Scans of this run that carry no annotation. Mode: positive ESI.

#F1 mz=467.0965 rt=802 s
129.990 [33]
144.055 [26]
150.058 [23]
158.965 [28]
172.073 [21]
184.168 [23]
238.822 [26]
286.017 [26]
311.092 [21]
412.882 [23]
441.873 [22]
443.112 [21]
461.776 [22]
467.102 [1000]

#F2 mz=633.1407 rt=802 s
158.964 [499]
159.967 [69]
226.952 [992]
227.019 [73]
228.945 [73]
229.020 [72]
273.186 [83]
283.267 [84]
360.438 [79]
472.795 [70]
496.896 [92]
544.702 [73]
631.434 [156]
633.149 [1000]

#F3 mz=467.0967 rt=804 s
127.828 [32]
129.993 [58]
150.055 [33]
151.047 [25]
191.996 [28]
224.072 [32]
328.992 [31]
341.359 [27]
387.154 [29]
389.236 [26]
398.352 [29]
400.105 [29]
421.393 [26]
467.101 [1000]

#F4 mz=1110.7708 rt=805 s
173.979 [119]
226.949 [1000]
227.961 [135]
261.989 [101]
277.319 [103]
362.929 [458]
430.911 [403]
443.305 [105]
469.321 [192]
498.902 [258]
566.892 [260]
631.242 [103]
634.863 [117]
804.833 [101]

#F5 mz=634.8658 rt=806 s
144.897 [104]
158.964 [632]
184.920 [104]
187.126 [98]
198.186 [95]
226.951 [1000]
228.956 [115]
252.224 [95]
283.266 [286]
362.921 [95]
565.124 [117]
609.397 [137]
633.117 [109]
633.156 [109]

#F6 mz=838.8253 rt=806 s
158.965 [299]
226.851 [68]
226.951 [1000]
243.948 [66]
294.942 [132]
343.148 [65]
352.300 [63]
362.926 [282]
363.948 [70]
430.913 [194]
442.861 [79]
527.317 [62]
641.454 [63]
729.031 [82]

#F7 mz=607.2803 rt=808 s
106.955 [264]
355.065 [355]
433.238 [473]
459.220 [450]
460.225 [818]
461.230 [564]
505.222 [541]
506.221 [323]
520.237 [355]
533.247 [337]
537.664 [282]
547.258 [1000]
548.271 [386]
582.713 [341]

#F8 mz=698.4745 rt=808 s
104.022 [142]
158.963 [306]
226.949 [1000]
270.979 [142]
274.186 [203]
311.300 [391]
313.272 [158]
314.129 [164]
362.925 [285]
441.350 [173]
629.276 [436]
641.636 [185]
672.417 [142]
691.187 [149]

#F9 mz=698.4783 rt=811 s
130.993 [93]
158.965 [124]
226.951 [412]
227.121 [106]
295.944 [97]
331.202 [100]
362.925 [144]
430.915 [161]
442.317 [97]
497.815 [97]
603.472 [104]
677.883 [106]
696.183 [108]
698.487 [1000]

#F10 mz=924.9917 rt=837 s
453.948 [40]
565.964 [51]
677.980 [91]
678.955 [36]
678.984 [31]
789.993 [145]
791.004 [32]
922.009 [1000]
923.013 [328]

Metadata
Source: Psychotria capitata
Mass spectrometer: impact
Preparation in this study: Plant extracts analysed at 10x, 20x or 100x dilution by LC-MS/MS on a Bruker impact QTOF.
Sample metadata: material: plant extract; dose: 10x dilution
Dataset: Psychotria Plant Extracts
Tags: Psychotria, Plant
